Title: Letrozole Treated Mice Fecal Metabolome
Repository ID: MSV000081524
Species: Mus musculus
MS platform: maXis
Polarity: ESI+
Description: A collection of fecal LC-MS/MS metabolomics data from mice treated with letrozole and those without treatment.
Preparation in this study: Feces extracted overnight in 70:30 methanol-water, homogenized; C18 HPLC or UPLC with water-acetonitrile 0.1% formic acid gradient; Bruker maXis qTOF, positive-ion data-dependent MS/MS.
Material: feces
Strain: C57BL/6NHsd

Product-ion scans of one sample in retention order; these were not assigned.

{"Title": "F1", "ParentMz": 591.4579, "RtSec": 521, "msms": [[145.0827,77],[147.0557,48],[164.9205,41],[171.1103,39],[204.0710,49],[279.1184,37],[293.2086,132],[294.2002,50],[321.2304,110],[325.2103,62],[329.2129,64],[330.2060,52],[337.1032,48],[374.2398,44],[387.2978,42],[419.2426,44],[463.3112,37],[551.3433,37],[562.3276,52],[565.3463,39],[583.8904,41],[591.4587,999]]}

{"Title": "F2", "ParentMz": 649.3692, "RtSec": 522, "msms": [[335.2536,161],[336.2577,41],[337.1019,999],[338.1053,161],[339.1082,20]]}

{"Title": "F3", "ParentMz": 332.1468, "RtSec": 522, "msms": [[78.0338,28],[81.0641,32],[91.0474,43],[95.0787,27],[97.0607,21],[105.0297,685],[106.0349,41],[133.0963,53],[141.1217,33],[149.0553,999],[150.0599,132],[214.1530,25],[247.2351,28]]}

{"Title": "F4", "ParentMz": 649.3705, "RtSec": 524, "msms": [[335.2534,208],[336.2554,52],[337.1020,999],[338.1059,182]]}

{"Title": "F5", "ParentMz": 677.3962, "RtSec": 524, "msms": [[335.2535,164],[336.2564,43],[337.1020,747],[338.1074,135],[339.1074,20],[363.2492,101],[365.1337,999],[366.1372,186]]}

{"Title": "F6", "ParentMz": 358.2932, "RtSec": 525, "msms": [[79.0509,66],[91.0491,41],[93.0637,90],[96.0852,40],[105.0298,999],[106.0427,36],[107.0827,73],[121.0966,120],[135.1139,35],[146.1020,38],[147.1128,44],[161.1292,57],[163.0737,395],[163.1443,48],[164.0720,73],[164.9125,54],[167.1427,39],[175.1448,35],[186.1298,35],[207.1374,40],[242.1742,35],[249.2041,34]]}

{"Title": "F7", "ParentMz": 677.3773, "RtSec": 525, "msms": [[335.2554,39],[337.1031,700],[338.1064,70],[365.1347,999],[366.1391,173],[367.1376,21]]}

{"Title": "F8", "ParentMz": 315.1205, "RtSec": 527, "msms": [[93.0667,38],[95.0722,118],[97.9620,39],[105.0293,999],[106.0372,76],[123.1108,51],[137.0566,53],[149.0549,995],[149.1286,52],[150.0623,85],[160.0811,40],[162.0430,49],[231.0646,46],[244.1323,40],[256.1169,45]]}

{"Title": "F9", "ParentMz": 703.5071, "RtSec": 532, "msms": [[89.0556,37],[99.0741,101],[101.0940,42],[115.0718,44],[117.0855,155],[127.0691,38],[133.0844,107],[163.0695,47],[175.1307,114],[184.0726,89],[215.1651,44],[233.1795,88],[337.1031,84],[344.1505,44],[363.2832,216],[365.1349,999],[365.2952,93],[366.1349,88],[393.2775,48],[447.2942,41],[699.9715,80],[701.5057,41]]}

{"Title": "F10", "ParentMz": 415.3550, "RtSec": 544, "msms": [[95.0753,78],[96.0445,75],[105.0581,62],[109.0956,119],[111.1116,68],[123.0044,103],[123.0788,146],[137.0885,63],[151.0718,999],[151.1307,150],[152.0745,233],[159.0766,195],[163.1064,128],[176.0865,99],[177.0913,180],[178.0932,105],[179.1034,85],[189.1055,84],[191.1038,537],[192.1008,74],[205.1210,341],[206.1210,102]]}

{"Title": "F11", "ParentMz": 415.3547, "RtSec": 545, "msms": [[96.0826,24],[105.0710,26],[108.0513,25],[123.0754,135],[135.0783,32],[137.0596,29],[145.0944,23],[147.0782,44],[149.1045,34],[151.0717,999],[152.0759,111],[153.0789,29],[161.0918,47],[165.0874,67],[176.0767,29],[177.0877,123],[177.1101,29],[191.1040,359],[192.1067,83],[205.1174,77],[235.0936,31],[278.2878,22]]}

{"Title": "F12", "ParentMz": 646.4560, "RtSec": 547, "msms": [[108.0818,41],[115.0682,80],[117.0867,181],[118.0817,43],[133.0824,73],[134.0881,40],[149.0575,100],[175.1312,99],[186.1188,97],[219.1228,43],[233.1731,116],[234.1762,39],[291.2053,61],[337.1015,999],[352.6917,45],[371.2243,69],[393.2145,61],[447.2826,45],[448.2928,69],[492.3293,43],[505.3282,52],[529.1675,40]]}

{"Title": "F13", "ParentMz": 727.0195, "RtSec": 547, "msms": [[115.0695,159],[117.0860,562],[133.0804,264],[157.1171,158],[175.1285,999],[176.1353,234],[186.1208,490],[195.1499,197],[198.1114,136],[233.1720,830],[244.1570,156],[248.1625,147],[273.1863,171],[291.2180,258],[337.1007,162],[365.1344,372],[366.1350,331],[389.2468,237],[447.2916,243],[505.3356,227],[621.4219,272],[724.4924,172]]}

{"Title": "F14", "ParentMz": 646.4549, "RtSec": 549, "msms": [[99.0794,47],[117.0889,106],[149.0543,123],[149.0826,44],[150.0914,51],[157.1190,111],[175.1282,156],[233.1704,126],[291.2166,162],[326.8162,56],[337.1037,999],[365.1314,107],[389.2457,60],[411.2550,53],[447.2974,50],[505.3309,53],[563.3753,43],[619.3899,46],[625.3785,58],[644.4186,48],[644.4549,49],[646.4511,67]]}

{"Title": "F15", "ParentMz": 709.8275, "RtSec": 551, "msms": [[115.0713,47],[117.0867,179],[157.1207,24],[175.1295,71],[177.1035,22],[215.1583,25],[233.1712,45],[337.1059,77],[365.1322,999],[366.1385,288],[367.1399,24],[407.3002,26],[410.2740,23],[429.2599,23],[463.2914,23],[493.2818,25],[504.3406,28]]}

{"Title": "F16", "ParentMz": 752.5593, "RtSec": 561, "msms": [[99.0760,153],[115.0726,276],[117.0875,656],[157.1199,452],[175.1301,999],[177.1094,178],[186.1214,552],[195.1459,155],[215.1406,255],[233.1733,973],[235.1532,211],[291.2167,416],[337.1080,169],[407.2983,159],[425.3107,212],[426.3094,157],[429.2787,158],[483.3500,214],[505.3317,164],[563.3811,245],[621.4125,404],[752.5621,171]]}

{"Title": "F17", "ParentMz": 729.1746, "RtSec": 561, "msms": [[99.0772,136],[115.0720,227],[117.0860,449],[131.0690,96],[133.0833,154],[157.1200,103],[175.1289,999],[177.1131,118],[221.1302,101],[233.1736,333],[291.2149,127],[309.2204,110],[355.2301,166],[371.2402,187],[435.2528,105],[449.2757,103],[465.3450,100],[521.3215,102],[523.3129,130],[585.4142,115],[622.4216,128],[727.4848,97]]}

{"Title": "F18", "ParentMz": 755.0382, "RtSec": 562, "msms": [[115.0729,365],[117.0867,941],[157.1172,285],[175.1297,999],[186.1211,479],[215.1393,313],[233.1714,880],[244.1633,167],[255.1522,142],[291.2152,267],[302.2043,235],[309.2311,150],[349.2585,231],[389.2487,268],[447.2885,439],[505.3309,227],[561.3598,162],[563.3790,176],[621.4142,249],[679.4617,179],[737.5012,230],[755.0345,209]]}

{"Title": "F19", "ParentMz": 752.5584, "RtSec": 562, "msms": [[117.0853,714],[157.1190,668],[175.1302,711],[186.1215,521],[215.1604,232],[233.1719,999],[244.1652,214],[250.1964,163],[251.1878,173],[291.2141,234],[337.1014,194],[349.2592,164],[389.2539,290],[390.2529,154],[407.3010,185],[447.2964,377],[448.2909,155],[505.3317,388],[563.3769,193],[621.4032,232],[679.4559,283],[737.4942,184]]}

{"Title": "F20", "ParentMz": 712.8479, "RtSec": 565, "msms": [[115.0730,171],[117.0886,393],[118.0878,154],[133.0879,166],[147.1047,123],[157.1186,173],[175.1303,999],[176.1341,181],[177.1237,137],[205.1441,132],[215.1753,130],[216.9228,154],[233.1743,462],[251.1846,152],[291.2142,176],[305.1545,158],[337.1019,231],[366.1360,235],[429.2826,153],[474.3272,122],[532.3644,163],[712.8422,163]]}

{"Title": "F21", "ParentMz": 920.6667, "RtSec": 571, "msms": [[115.0716,675],[117.0866,686],[133.0798,394],[157.1234,514],[159.1355,504],[175.1257,637],[233.1704,546],[251.1823,458],[262.2012,362],[282.7083,364],[337.0801,378],[337.1059,305],[357.7715,509],[366.1389,305],[391.9545,319],[425.3055,303],[469.3656,431],[501.2915,322],[662.4694,629],[720.5115,305],[917.5721,487],[920.6649,999]]}

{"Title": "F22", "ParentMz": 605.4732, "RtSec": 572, "msms": [[158.1239,26],[191.1500,26],[205.1462,28],[233.1765,36],[265.0995,30],[291.1209,25],[307.2220,338],[321.2370,184],[322.2576,25],[323.2384,35],[337.1065,71],[347.2063,28],[365.1348,46],[405.2603,43],[419.2698,31],[447.2831,60],[467.3100,32],[505.3420,41],[549.3622,26],[563.3781,36],[593.3857,27],[605.4760,999]]}

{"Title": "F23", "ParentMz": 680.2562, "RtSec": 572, "msms": [[337.1025,474],[338.1060,88],[365.1342,999],[366.1393,225],[367.1422,36]]}

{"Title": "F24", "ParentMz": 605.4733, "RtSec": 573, "msms": [[87.0413,46],[99.0740,27],[133.0815,30],[157.1179,55],[164.9172,46],[175.1307,46],[177.1124,43],[233.1760,34],[307.2216,322],[308.2264,46],[315.1851,30],[321.2407,218],[322.2455,48],[333.2098,27],[365.1399,44],[375.2391,41],[439.2792,42],[505.3291,51],[563.3700,33],[565.3423,33],[603.4023,44],[605.4727,999]]}

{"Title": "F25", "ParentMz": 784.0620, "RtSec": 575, "msms": [[101.0905,125],[115.0732,146],[117.0854,551],[133.0823,121],[157.1199,269],[159.1330,159],[175.1286,626],[186.1194,147],[215.1397,217],[233.1719,999],[244.1635,276],[262.1907,121],[270.7065,145],[273.1845,160],[291.2173,370],[313.1957,190],[389.2443,205],[445.2230,121],[447.2927,364],[505.3390,197],[563.3736,155],[737.5028,250]]}

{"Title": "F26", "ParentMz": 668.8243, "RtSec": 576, "msms": [[99.0772,122],[115.0710,113],[117.0841,334],[133.0839,214],[157.1178,149],[175.1288,999],[179.1204,110],[193.1378,99],[216.9240,111],[233.1344,214],[233.1708,626],[234.1764,146],[247.8233,155],[291.2212,100],[305.1538,114],[309.2238,121],[327.1951,147],[338.1144,126],[391.2297,104],[407.2967,106],[447.2979,111],[532.3568,102]]}

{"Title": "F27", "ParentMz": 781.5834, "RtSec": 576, "msms": [[117.0866,400],[157.1208,556],[175.1292,656],[176.1295,171],[186.1207,310],[197.1144,220],[233.1719,999],[244.1639,179],[251.1825,180],[291.2158,771],[337.1043,234],[407.2975,273],[425.3051,206],[445.2730,191],[447.2972,394],[465.3358,177],[505.3303,318],[621.4195,329],[679.4493,208],[737.5090,342],[738.5013,159],[781.5854,207]]}

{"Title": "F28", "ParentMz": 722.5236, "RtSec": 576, "msms": [[99.0765,184],[115.0709,267],[117.0868,864],[157.1193,404],[159.1388,176],[175.1287,999],[204.1493,181],[215.1474,157],[233.1715,932],[234.1736,157],[291.2152,299],[302.2063,376],[313.2007,172],[337.1011,174],[389.2495,155],[425.3059,184],[447.2919,299],[467.3121,286],[505.3377,297],[563.3754,378],[621.4133,296],[679.4689,288]]}

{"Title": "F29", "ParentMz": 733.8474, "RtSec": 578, "msms": [[115.0702,299],[117.0867,967],[133.0822,203],[157.1174,325],[175.1302,999],[177.1094,147],[233.1749,833],[234.1774,221],[249.1699,198],[291.2171,345],[293.2214,158],[295.1986,126],[309.2364,135],[322.2191,137],[349.2558,357],[367.2375,144],[434.2780,130],[444.3062,135],[505.3278,132],[507.3170,158],[607.3950,133],[625.4030,137]]}

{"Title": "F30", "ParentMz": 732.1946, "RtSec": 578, "msms": [[115.0704,388],[117.0859,718],[118.0896,156],[133.0818,173],[157.1195,467],[159.1327,132],[173.1149,121],[175.1306,834],[193.1439,139],[195.1168,146],[215.1592,122],[233.1723,999],[234.1835,120],[291.2165,286],[338.1047,120],[389.2529,142],[405.2867,152],[477.2899,118],[483.3485,135],[523.3013,127],[549.3594,132],[616.4410,128]]}

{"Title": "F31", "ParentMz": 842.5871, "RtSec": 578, "msms": [[99.0726,128],[117.0885,374],[118.0883,169],[157.1179,188],[175.1299,999],[176.1318,122],[186.1167,89],[204.1561,97],[215.1554,112],[233.1712,408],[244.1609,176],[273.2052,108],[291.2139,146],[302.1999,93],[331.2079,89],[337.1004,197],[500.3805,107],[503.3171,99],[505.3391,95],[534.3506,92],[639.4503,84],[685.6842,87]]}

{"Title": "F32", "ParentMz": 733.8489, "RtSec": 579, "msms": [[101.0909,108],[115.0715,408],[117.0868,628],[133.0842,164],[157.1167,282],[160.1438,116],[175.1301,695],[176.1391,111],[177.1040,229],[191.1267,124],[233.1700,999],[244.1669,134],[291.2137,445],[313.1980,111],[330.8941,108],[331.2117,102],[337.1034,180],[349.2589,115],[398.2795,112],[407.2995,164],[433.2750,158],[465.3489,99]]}

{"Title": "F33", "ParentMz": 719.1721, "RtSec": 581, "msms": [[101.0947,118],[115.0721,134],[117.0866,654],[133.0824,196],[157.1190,368],[159.1337,166],[175.1296,999],[184.0692,110],[195.1465,121],[233.1711,486],[234.1738,113],[273.1853,125],[291.2163,293],[297.1878,122],[372.2349,108],[389.2500,237],[407.2980,151],[447.2937,222],[505.3292,241],[621.4136,142],[679.4553,195],[680.4634,127]]}

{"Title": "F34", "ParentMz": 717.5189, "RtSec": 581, "msms": [[115.0781,129],[117.0874,637],[133.0830,349],[135.0957,119],[137.1020,159],[147.0968,140],[157.1169,315],[158.1196,120],[166.1253,139],[175.1298,999],[233.1707,387],[273.1874,195],[291.2136,167],[349.2591,167],[377.2122,122],[389.2470,163],[407.3021,289],[439.2751,130],[447.3022,141],[465.3445,130],[593.3826,161],[717.5163,165]]}

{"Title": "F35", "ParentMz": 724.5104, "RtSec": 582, "msms": [[117.0870,89],[157.1213,51],[175.1275,90],[177.1116,20],[186.1219,20],[215.1443,29],[233.1714,111],[273.1841,25],[291.2160,36],[302.2081,23],[337.1024,999],[338.1056,110],[389.2420,21],[413.2632,25],[438.2825,24],[447.2910,33],[467.3061,37],[505.3326,51],[554.3674,24],[563.3780,39],[679.4659,43],[722.4752,43]]}

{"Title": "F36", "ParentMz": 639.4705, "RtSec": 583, "msms": [[115.0707,287],[117.0875,489],[157.0959,152],[157.1173,303],[175.1314,999],[177.1101,200],[233.1711,603],[234.1737,226],[249.1703,129],[291.2169,130],[325.2044,151],[333.1883,141],[349.2531,152],[350.7435,147],[365.1287,244],[405.2353,207],[433.2762,175],[435.2523,131],[447.2947,197],[507.3076,152],[609.3839,188],[623.4082,145]]}

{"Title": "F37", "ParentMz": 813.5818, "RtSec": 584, "msms": [[99.0754,241],[115.0702,348],[117.0876,498],[133.0817,178],[157.1183,717],[159.1337,135],[175.1289,999],[184.0676,130],[215.1657,176],[226.9499,157],[233.1706,562],[234.1760,118],[289.1866,117],[291.2150,335],[309.2253,137],[337.1032,143],[349.2600,268],[407.2978,132],[447.2852,141],[581.4220,161],[621.4159,172],[813.5919,284]]}

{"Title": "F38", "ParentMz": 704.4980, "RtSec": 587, "msms": [[108.0819,28],[117.0885,125],[133.0848,59],[157.1194,68],[173.1143,29],[175.1310,175],[176.1343,29],[177.1090,30],[201.1267,31],[215.1590,33],[233.1704,102],[239.1428,29],[291.2167,95],[365.1351,999],[366.1417,105],[371.2283,31],[447.2950,31],[496.8228,27],[519.3319,33],[593.3817,31],[667.4286,29],[695.4556,27]]}

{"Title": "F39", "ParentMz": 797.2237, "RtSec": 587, "msms": [[99.0747,173],[115.0709,642],[117.0875,371],[133.0854,198],[151.0909,165],[157.1200,744],[158.1209,223],[175.1303,999],[177.1068,169],[191.1274,270],[206.1423,180],[215.1441,239],[233.1721,679],[234.1773,273],[291.2195,297],[337.0937,186],[349.2549,337],[434.3078,195],[447.2926,222],[447.3367,180],[562.3680,168],[795.5688,182]]}

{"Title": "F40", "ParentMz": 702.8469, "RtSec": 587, "msms": [[115.0720,343],[117.0864,490],[133.0843,137],[157.1175,324],[175.1310,728],[186.1240,105],[191.1263,94],[205.1401,79],[215.1434,89],[233.1712,463],[255.1592,86],[273.2027,84],[279.1749,109],[291.2226,140],[337.1044,133],[337.2669,89],[349.2579,82],[365.1365,999],[405.2503,132],[447.2913,180],[522.3397,92],[563.3835,103]]}

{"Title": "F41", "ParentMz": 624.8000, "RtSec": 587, "msms": [[115.0728,196],[117.0872,804],[157.1175,201],[158.1272,143],[159.1321,137],[175.1325,661],[176.1300,143],[195.1207,306],[195.1473,160],[233.1730,999],[291.2182,249],[333.1876,164],[337.0986,161],[389.2531,341],[391.2316,201],[433.2741,225],[447.2998,163],[505.3353,269],[563.3776,211],[565.3676,207],[621.4079,196],[622.4117,161]]}

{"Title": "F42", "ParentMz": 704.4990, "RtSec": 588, "msms": [[87.0394,56],[115.0709,113],[117.0863,241],[133.0842,112],[157.1177,43],[159.1353,30],[175.1289,208],[179.1151,33],[195.1534,40],[215.1631,81],[233.1730,145],[291.2172,61],[337.1027,91],[361.2224,31],[365.1354,999],[366.1369,150],[371.2277,36],[407.3024,38],[505.3284,44],[621.4045,38],[702.4980,32],[704.5057,51]]}

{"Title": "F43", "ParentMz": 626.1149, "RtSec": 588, "msms": [[99.0775,314],[115.0713,352],[117.0877,893],[157.1201,190],[175.1288,999],[186.1148,148],[195.1213,148],[233.1745,684],[234.1750,192],[235.1571,149],[273.2136,192],[274.1753,148],[291.2119,169],[337.1030,219],[389.2523,222],[391.2282,174],[433.2891,181],[447.2960,189],[563.3732,206],[565.3545,163],[621.4123,379],[623.3887,286]]}

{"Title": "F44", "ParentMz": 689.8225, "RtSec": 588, "msms": [[87.0391,128],[108.0810,156],[111.1127,172],[117.0882,470],[157.1191,222],[175.1282,863],[177.1111,162],[195.1223,185],[215.1546,158],[233.1752,362],[239.2346,160],[273.1840,140],[291.2148,308],[313.2711,999],[331.2783,320],[350.2628,179],[389.2462,132],[407.2285,153],[479.2814,139],[609.3854,126],[681.4387,138],[687.5118,226]]}

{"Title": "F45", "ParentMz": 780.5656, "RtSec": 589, "msms": [[99.0757,133],[115.0702,263],[117.0862,531],[133.0804,201],[157.1190,423],[159.1373,137],[175.1300,999],[177.1103,95],[186.1223,123],[215.1570,110],[233.1719,298],[234.1762,258],[291.2135,295],[302.2041,99],[337.0999,148],[349.2578,137],[365.1325,102],[407.3053,123],[438.2933,128],[467.8381,110],[523.3806,97],[590.4128,107]]}

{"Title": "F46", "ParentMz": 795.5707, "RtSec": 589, "msms": [[89.0541,148],[99.0727,193],[117.0867,999],[157.1201,549],[159.1369,146],[172.1021,114],[175.1309,766],[177.1067,197],[195.1452,310],[233.1730,330],[235.1619,127],[291.2137,148],[337.1084,278],[349.2576,402],[365.1219,135],[407.3056,129],[432.2842,118],[534.3284,130],[563.3768,136],[566.4030,154],[607.4139,119],[711.4863,113]]}

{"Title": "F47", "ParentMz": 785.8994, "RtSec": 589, "msms": [[99.0761,530],[115.0707,259],[117.0878,999],[157.1179,485],[175.1324,763],[176.1351,248],[186.1168,141],[191.1225,197],[197.1123,180],[215.1547,170],[233.1740,730],[234.1774,177],[244.1630,243],[291.2198,204],[337.1021,165],[349.2591,175],[407.3032,186],[447.2919,142],[505.3305,230],[557.9077,191],[753.4943,171],[784.2040,399]]}

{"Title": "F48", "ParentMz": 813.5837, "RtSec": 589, "msms": [[99.0751,166],[115.0724,287],[117.0865,679],[157.1175,486],[175.1303,999],[186.1196,680],[206.1371,246],[215.1447,393],[233.1714,985],[244.1631,256],[273.1892,288],[291.2156,441],[331.2264,224],[349.2578,220],[389.2508,287],[447.2912,376],[505.3312,393],[563.3763,274],[679.4611,289],[737.4952,200],[795.5447,206],[813.5801,445]]}

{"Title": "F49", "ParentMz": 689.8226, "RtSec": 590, "msms": [[87.0398,172],[99.0746,243],[115.0717,404],[117.0853,659],[133.0828,451],[157.1193,434],[161.1153,168],[175.1308,999],[186.1219,203],[233.1715,664],[239.2372,229],[291.2155,270],[313.2689,705],[314.2734,171],[337.1000,255],[349.2518,167],[389.2473,234],[406.2426,195],[435.2560,157],[447.2914,166],[549.3560,155],[621.4170,190]]}

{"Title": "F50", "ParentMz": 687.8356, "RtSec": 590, "msms": [[87.0371,142],[99.0764,203],[100.0783,107],[115.0704,438],[117.0858,352],[157.1174,130],[161.1124,158],[175.1285,890],[177.1125,204],[233.1734,477],[234.1753,135],[244.1581,129],[291.2143,350],[313.2716,999],[314.2713,293],[331.2783,171],[349.2643,159],[505.3317,240],[563.3859,112],[565.3539,107],[637.4113,128],[652.4222,113]]}

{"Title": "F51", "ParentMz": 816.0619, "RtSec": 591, "msms": [[117.0874,393],[157.1188,406],[175.1306,431],[186.1225,500],[215.1420,260],[233.1721,452],[244.1644,299],[273.1835,311],[291.2101,164],[331.2282,166],[389.2514,262],[447.2899,274],[505.3358,275],[563.3772,292],[621.4166,246],[679.4545,279],[737.5013,267],[795.5354,162],[813.0849,309],[813.5802,531],[814.0806,166],[816.0593,999]]}

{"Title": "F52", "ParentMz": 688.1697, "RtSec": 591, "msms": [[115.0716,231],[117.0889,561],[133.0829,226],[157.1187,308],[158.1228,144],[175.1299,999],[177.1053,130],[221.1313,148],[233.1723,738],[234.1779,117],[244.1620,144],[291.2169,237],[313.2721,553],[314.2849,170],[331.2800,186],[365.2529,126],[390.2556,134],[463.2790,151],[465.3388,182],[466.2990,138],[505.3295,166],[563.3809,128]]}

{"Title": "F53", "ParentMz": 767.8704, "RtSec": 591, "msms": [[87.0395,371],[115.0700,240],[117.0868,905],[133.0811,377],[157.1215,307],[158.1226,217],[175.1299,999],[177.1095,329],[186.1186,284],[195.1458,173],[233.1726,492],[234.1833,199],[273.1833,243],[291.2185,410],[333.1922,189],[337.1003,268],[349.2510,231],[407.2931,187],[462.2769,190],[498.3150,175],[571.8986,178],[764.5886,174]]}

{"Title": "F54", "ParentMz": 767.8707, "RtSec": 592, "msms": [[87.0381,112],[99.0759,124],[115.0727,177],[117.0876,828],[157.1197,358],[158.0890,141],[175.1290,999],[176.1305,120],[177.1128,113],[197.1142,194],[233.1710,762],[273.2035,149],[291.2169,228],[292.2258,185],[337.1015,288],[349.2532,172],[407.2984,243],[442.3090,115],[487.3267,109],[612.4246,114],[654.4119,128],[683.4185,120]]}

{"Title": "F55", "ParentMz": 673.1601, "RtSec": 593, "msms": [[99.0752,142],[108.0821,205],[115.0717,361],[117.0866,901],[133.0828,210],[157.1211,380],[158.1219,134],[159.1318,159],[163.0698,173],[175.1298,999],[191.1240,214],[205.1424,161],[206.1313,135],[233.1721,582],[234.1774,140],[273.1807,176],[291.2143,330],[337.0997,754],[405.2449,145],[433.2825,161],[505.3354,203],[537.3220,202]]}

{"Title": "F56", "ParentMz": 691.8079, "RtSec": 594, "msms": [[115.0711,495],[117.0859,489],[133.0831,444],[157.1181,711],[175.1299,950],[177.1162,277],[233.1732,999],[291.2175,284],[313.1941,265],[313.2687,736],[371.2436,290],[389.2495,366],[407.2241,399],[421.2375,434],[429.2760,303],[447.2874,341],[448.2984,307],[505.3327,357],[563.3695,275],[581.3511,520],[621.4174,383],[639.3911,327]]}

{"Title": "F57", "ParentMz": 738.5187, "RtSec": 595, "msms": [[87.0416,223],[115.0724,312],[117.0873,627],[133.0817,207],[157.1191,468],[175.1293,999],[176.1344,151],[177.1084,244],[214.1288,160],[233.1704,594],[234.1724,181],[235.1570,153],[267.1800,160],[291.2178,303],[307.7243,160],[317.1934,172],[325.2193,161],[349.2560,222],[367.2722,188],[389.2478,209],[491.3215,196],[585.3964,198]]}

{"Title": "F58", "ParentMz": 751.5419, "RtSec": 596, "msms": [[87.0421,131],[115.0708,206],[117.0877,564],[133.0834,282],[157.1196,254],[175.1312,999],[177.1105,125],[186.1215,136],[206.1372,130],[215.1625,141],[233.1741,671],[234.1726,138],[252.1582,110],[291.2140,192],[327.2051,114],[329.7372,109],[349.2508,144],[393.2160,111],[399.2592,142],[477.2998,154],[639.3909,133],[725.4500,107]]}

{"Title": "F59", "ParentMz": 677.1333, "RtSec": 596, "msms": [[115.0713,25],[117.0865,33],[133.0820,21],[157.1188,35],[175.1297,41],[233.1717,62],[337.1021,473],[338.1065,57],[365.1337,999],[366.1390,156],[389.2458,22],[447.2919,32]]}

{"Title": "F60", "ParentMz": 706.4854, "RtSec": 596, "msms": [[115.0696,22],[117.0854,61],[157.1179,36],[175.1281,100],[177.1129,23],[233.1730,52],[291.2154,35],[338.1028,25],[349.2565,23],[365.1345,999],[366.1358,253],[367.1385,23],[371.2350,24],[389.2637,27],[393.2063,26],[429.2745,23],[447.2931,36],[451.2433,22],[505.3311,25],[563.3706,30],[621.4140,31],[679.4634,32]]}

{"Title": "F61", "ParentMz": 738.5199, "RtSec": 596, "msms": [[115.0727,273],[117.0877,892],[133.0831,152],[147.0984,137],[157.1188,363],[159.1343,199],[175.1302,657],[177.1062,174],[192.1549,172],[197.1121,125],[215.1602,239],[233.1718,999],[266.1772,124],[291.2124,260],[337.1026,177],[341.2150,196],[407.3012,128],[447.2914,155],[449.2767,126],[621.4140,125],[679.4639,201],[736.4973,140]]}

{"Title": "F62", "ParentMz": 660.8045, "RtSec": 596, "msms": [[99.0776,167],[103.0707,127],[115.0717,172],[117.0882,443],[133.0831,238],[157.1212,190],[159.1389,204],[175.1300,999],[177.1087,250],[186.1175,145],[191.1251,155],[215.1601,183],[231.1557,187],[233.1723,387],[277.1534,148],[277.1969,135],[355.2270,151],[363.2392,125],[435.2542,158],[447.2939,243],[609.3845,126],[610.3877,142]]}

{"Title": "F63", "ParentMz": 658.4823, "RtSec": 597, "msms": [[99.0768,135],[115.0708,209],[117.0870,615],[133.0807,254],[137.1016,133],[157.0992,144],[157.1188,272],[159.1353,177],[175.1288,999],[177.1117,183],[191.1302,143],[226.9495,163],[233.1750,527],[249.1741,253],[291.2144,554],[292.2166,127],[330.1922,159],[365.1380,140],[433.2686,179],[447.2920,209],[468.2928,127],[477.2943,196]]}
